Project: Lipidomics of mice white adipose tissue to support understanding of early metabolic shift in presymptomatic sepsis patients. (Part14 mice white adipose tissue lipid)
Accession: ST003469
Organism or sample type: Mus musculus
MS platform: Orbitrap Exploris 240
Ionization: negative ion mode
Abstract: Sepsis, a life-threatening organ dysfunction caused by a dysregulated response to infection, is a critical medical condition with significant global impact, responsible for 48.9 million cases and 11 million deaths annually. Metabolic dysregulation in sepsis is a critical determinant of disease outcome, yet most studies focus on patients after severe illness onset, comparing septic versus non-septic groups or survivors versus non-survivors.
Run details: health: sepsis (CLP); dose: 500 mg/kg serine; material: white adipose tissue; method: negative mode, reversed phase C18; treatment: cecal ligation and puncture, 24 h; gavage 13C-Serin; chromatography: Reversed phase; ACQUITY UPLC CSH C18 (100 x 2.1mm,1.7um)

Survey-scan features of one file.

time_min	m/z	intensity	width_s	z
5.57	779.115	3.3e5	5	1
5.57	806.135	2.9e5	5	1
5.57	902.113	1.1e5	7	1
5.58	888.061	6.9e5	6	1
5.58	857.518	6.5e5	5	1
5.58	305.936	1.3e5	38	1
5.58	876.038	1.1e5	6	-
5.59	341.049	2.6e5	79	-
5.59	877.037	1.0e5	5	-
5.62	255.822	1.9e5	77	-
5.67	668.247	1.6e5	5	1
5.70	1028.049	5.1e5	5	1
5.70	893.155	4.5e5	8	1
5.70	1020.019	2.6e5	6	1
5.70	1009.125	2.5e5	7	1
5.70	1018.020	1.9e5	7	1
5.70	1007.148	1.3e5	10	1
5.70	297.869	1.0e5	76	-
5.71	874.560	2.6e5	13	1
5.71	1038.078	1.8e5	6	1
5.73	263.889	1.7e5	77	-
5.76	883.533	5.5e5	6	1
5.76	257.819	1.9e5	77	-
5.76	299.002	1.8e5	79	-
5.77	833.518	1.6e5	7	1
5.77	880.029	1.3e5	6	-
5.78	840.008	5.9e5	6	1
5.78	868.003	1.1e5	5	1
5.78	879.033	1.1e5	6	-
5.79	838.011	5.2e5	6	1
5.79	848.040	3.7e5	6	1
5.79	829.115	3.6e5	6	1
5.79	829.980	1.7e5	7	1
5.79	827.982	1.1e5	6	1
5.79	863.162	1.0e5	6	-
5.80	261.892	2.3e5	77	-
5.80	782.497	1.4e5	7	1
5.80	944.019	1.2e5	5	1
5.80	832.513	1.1e5	9	-
5.80	942.023	9.9e4	5	1
5.81	952.051	1.2e5	6	1
5.81	824.544	1.2e5	13	-
5.82	774.529	2.1e5	8	1
5.83	303.939	2.1e5	38	-
5.87	1020.018	4.4e5	7	1
5.87	1009.125	4.1e5	7	1
5.87	1038.078	3.0e5	6	1
5.87	956.151	1.5e5	7	1
5.87	929.132	1.4e5	6	1
5.88	1028.049	7.9e5	7	1
5.88	803.105	3.6e5	7	1
5.88	1018.020	3.0e5	7	1
5.89	1007.148	2.5e5	7	1
5.90	733.550	2.1e5	7	1
5.90	299.866	1.0e5	76	-
5.91	778.044	6.6e5	5	1
5.91	769.148	4.2e5	6	1
5.91	788.073	3.4e5	6	1
5.91	770.013	2.1e5	6	1
5.91	768.016	1.7e5	6	1
5.94	239.949	1.9e5	79	-
5.94	883.533	1.3e5	7	1
5.96	859.533	2.9e5	7	1
5.96	572.213	2.2e5	7	1
5.97	562.184	2.2e5	7	1
5.97	894.085	1.2e5	11	1
5.97	494.106	1.0e5	70	1
5.98	939.161	1.1e5	5	1
5.99	808.513	1.1e5	12	1
6.00	892.086	1.4e5	11	-
6.01	779.115	6.4e5	5	1
6.01	888.061	5.1e5	5	1
6.01	806.135	4.0e5	6	1
6.01	866.008	1.1e5	5	-
6.01	905.978	1.1e5	5	1
6.01	867.010	1.0e5	4	-
6.02	758.497	2.5e5	8	1
6.02	313.968	1.3e5	77	-
6.02	831.112	1.2e5	5	1
6.02	876.039	1.2e5	6	1
6.03	800.544	7.6e5	14	1
6.04	229.921	2.9e5	76	-
6.05	502.137	1.8e5	77	-
6.05	231.918	1.7e5	78	-
6.07	215.868	4.7e5	77	-
6.07	217.866	3.4e5	77	-
6.07	512.166	1.2e5	71	-
6.08	205.840	6.0e5	77	-
6.09	225.897	2.0e5	77	-
6.09	492.109	1.3e5	48	-
6.09	201.802	1.2e5	76	-
6.09	204.974	1.1e5	77	-
6.11	846.011	2.5e5	5	1
6.11	493.242	2.0e5	79	1
6.11	880.121	1.2e5	3	1
6.12	864.070	7.2e5	5	1
6.12	845.146	6.8e5	5	1
6.12	747.168	2.4e5	5	-
6.12	844.013	2.0e5	4	1
6.12	878.125	1.9e5	3	-
6.12	817.151	1.4e5	3	1
6.13	786.507	4.2e5	6	1
6.13	719.149	4.0e5	5	1
6.13	824.544	1.7e5	8	-
6.13	874.099	1.6e5	5	1
6.14	828.562	3.2e5	5	1
6.14	748.167	2.5e5	5	1
6.14	683.171	1.6e5	2	-
6.15	746.168	4.7e5	5	-
6.15	982.077	2.8e5	10	-
6.16	993.051	5.0e5	11	-
6.16	964.110	3.0e5	10	-
6.16	921.180	2.4e5	10	1
6.16	1028.114	2.2e5	8	-
6.16	991.186	1.9e5	3	-
6.16	595.121	1.6e5	5	-
6.16	802.549	1.3e5	3	-
6.16	1037.089	1.2e5	12	-
6.16	1001.087	1.1e5	4	-
6.17	954.077	3.9e5	9	1
6.17	784.513	2.7e5	10	-
6.17	999.160	1.9e5	8	-
6.17	920.184	1.7e5	8	-
6.17	984.083	1.6e5	10	-
6.17	1002.083	1.4e5	12	1
6.17	994.112	1.3e5	6	-
6.17	918.546	1.3e5	7	-
6.19	203.074	3.9e5	6	-
6.19	980.077	2.8e5	10	-
6.19	921.105	2.7e5	6	1
6.19	939.159	2.3e5	5	-
6.19	1015.165	1.8e5	9	1
6.19	990.201	1.6e5	6	-
6.19	967.039	1.6e5	6	-
6.19	321.904	1.2e5	119	-
6.19	963.192	1.1e5	7	-
6.20	1016.085	6.7e5	8	1
6.20	981.076	5.0e5	10	-
6.20	1027.115	3.2e5	8	-
6.20	940.159	2.9e5	6	1
6.20	992.188	2.8e5	6	1
6.20	1044.117	2.3e5	9	1
6.20	911.194	1.5e5	4	1
6.20	1059.132	1.5e5	7	-
6.20	974.139	1.3e5	8	-
6.20	803.104	1.2e5	5	-
6.21	945.203	5.5e5	7	1
6.21	893.155	4.6e5	5	1
6.21	902.215	3.0e5	7	-
6.21	1034.090	3.0e5	9	1
6.21	931.133	3.0e5	6	1
6.21	1026.114	2.9e5	8	-
6.21	736.492	2.6e5	3	-
6.21	961.136	2.4e5	4	1
6.21	919.183	2.1e5	9	-
6.21	227.495	1.7e5	7	-
6.21	785.516	1.3e5	9	-
6.22	952.176	7.5e5	8	1
6.22	965.110	3.3e5	9	-
6.22	320.886	2.5e5	8	-
6.22	997.162	2.4e5	6	1
6.22	991.191	2.2e5	6	-
6.22	201.071	1.8e5	8	-
6.22	960.136	1.5e5	9	-
6.22	745.502	1.4e5	8	-
6.22	990.108	1.4e5	11	1
6.22	638.834	1.2e5	14	-
6.22	993.114	1.1e5	5	-
6.23	989.208	1.8e5	6	-
6.24	1046.119	1.4e5	3	-
6.24	1010.112	1.3e5	4	1
6.24	1038.083	1.2e5	3	-
6.24	969.036	1.1e5	4	-
6.25	979.078	3.4e5	11	-
6.25	983.079	2.6e5	11	-
6.25	576.863	1.1e5	9	-
6.26	992.049	5.5e5	12	-
6.30	769.148	1.4e5	6	1
6.30	788.073	1.4e5	5	-
6.32	778.045	2.2e5	4	1
6.32	782.041	1.2e5	3	-
6.32	790.070	9.9e4	5	-
6.33	846.011	1.6e5	6	1
6.34	771.146	2.3e5	7	1
6.34	743.150	1.0e5	6	1
6.35	611.132	3.8e5	5	-
6.35	831.043	3.4e5	5	1
6.35	806.042	3.3e5	6	1
6.35	755.174	2.5e5	6	1
6.35	886.053	1.7e5	7	1
6.35	868.048	1.5e5	6	1
6.35	773.068	1.4e5	7	1
6.35	742.155	1.1e5	8	-
6.35	768.189	1.1e5	7	-
6.35	837.053	9.9e4	4	1
6.36	521.082	5.6e5	6	1
6.36	816.070	3.7e5	7	1
6.36	612.133	2.5e5	5	1
6.36	835.050	1.5e5	6	-
6.36	844.013	1.4e5	5	1
